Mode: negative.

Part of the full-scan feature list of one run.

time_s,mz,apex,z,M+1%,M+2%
295,427.099,3.2e2,1,24,-
295,517.130,9.6e1,1,38,-
295,396.968,7.4e1,-,-,-
295,455.036,6.1e1,-,-,-
295,455.995,1.1e2,1,28,-
295,421.993,7.7e1,-,-,-
295,209.044,6.3e1,-,-,-
297,577.153,1.8e2,1,32,-
298,533.166,9.5e1,-,-,-
299,115.002,1.7e2,-,-,-
299,463.933,8.6e1,-,-,-
299,339.076,8.6e1,-,-,-
299,394.985,6.6e1,-,-,-
299,392.978,6.5e1,-,-,-
299,133.012,3.6e2,1,8,-
299,734.078,7.5e1,-,-,-
303,357.132,7.8e1,-,-,-
308,469.205,9.7e1,1,28,-
312,533.162,7.3e1,-,-,-
312,353.100,5.8e1,-,-,-
315,577.157,7.1e1,-,-,-
316,501.161,8.3e1,-,-,-
317,462.088,9.8e2,1,19,18
317,478.085,5.4e2,1,23,20
317,463.097,2.1e2,-,-,-
317,479.084,1.0e2,-,-,-
317,500.153,7.4e1,-,-,-
320,116.927,6.0e1,-,-,-
325,500.155,1.1e2,-,-,-
326,591.167,8.4e2,1,30,9
326,592.169,2.6e2,1,28,6
334,757.234,6.2e1,1,44,-
342,492.099,6.3e1,-,-,-
342,508.095,8.9e1,-,-,-
344,736.095,8.0e1,1,38,-
345,591.167,9.1e2,1,31,8
345,367.104,6.1e1,-,-,-
355,851.338,8.3e1,1,51,-
358,835.338,1.3e2,1,45,-
359,478.102,1.3e3,1,18,7
359,477.102,1.3e3,-,-,-
359,575.026,2.3e2,-,-,-
360,476.085,4.2e3,-,-,-
360,492.098,1.2e3,1,23,20
360,479.113,2.3e2,-,-,-
360,577.025,5.8e1,-,-,-
361,353.103,6.5e1,-,-,-
361,591.019,6.3e1,-,-,-
372,821.319,1.8e2,-,-,-
372,591.168,1.3e2,1,38,-
386,677.273,7.6e1,-,-,-
392,647.272,1.4e2,1,45,-
536,530.085,1.0e2,1,37,-
545,530.087,9.1e1,-,-,-
560,530.093,5.9e1,-,-,-
568,197.809,6.7e1,-,-,-
570,197.806,6.2e1,-,-,-
577,197.807,7.8e1,-,-,-
596,197.810,7.7e1,-,-,-
602,170.833,6.1e1,-,-,-
605,197.805,7.4e1,-,-,-
609,197.810,7.4e1,-,-,-
616,160.841,6.6e1,-,-,-
617,162.839,6.0e1,-,-,-
632,162.841,6.2e1,-,-,-
643,195.811,6.6e1,-,-,-
647,172.833,6.5e1,-,-,-
652,197.807,8.4e1,-,-,-
655,195.811,7.2e1,-,-,-
657,160.842,6.9e1,-,-,-
662,172.831,6.2e1,-,-,-
666,162.839,6.4e1,-,-,-
669,197.808,8.5e1,-,-,-
673,195.813,6.3e1,-,-,-
674,197.810,7.9e1,-,-,-
676,162.838,6.2e1,-,-,-
685,162.837,6.0e1,-,-,-
694,172.832,6.6e1,-,-,-
694,265.146,6.0e1,-,-,-
696,197.805,7.9e1,-,-,-
700,197.809,7.6e1,-,-,-
705,195.812,7.5e1,-,-,-
710,162.839,6.6e1,-,-,-
714,168.836,5.9e1,-,-,-
714,172.831,8.2e1,-,-,-
719,116.928,1.1e2,-,-,-
719,160.841,6.1e1,-,-,-
724,168.837,6.2e1,-,-,-
727,197.808,7.5e1,-,-,-
728,195.810,6.3e1,-,-,-
741,160.842,6.7e1,-,-,-
751,485.281,5.8e1,-,-,-
761,485.283,6.5e1,-,-,-
761,197.809,6.1e1,-,-,-
762,168.836,7.3e1,-,-,-
762,485.275,6.6e1,-,-,-
765,172.829,8.5e1,-,-,-
775,172.831,9.3e1,-,-,-
777,485.281,8.1e1,-,-,-
781,168.835,7.4e1,-,-,-
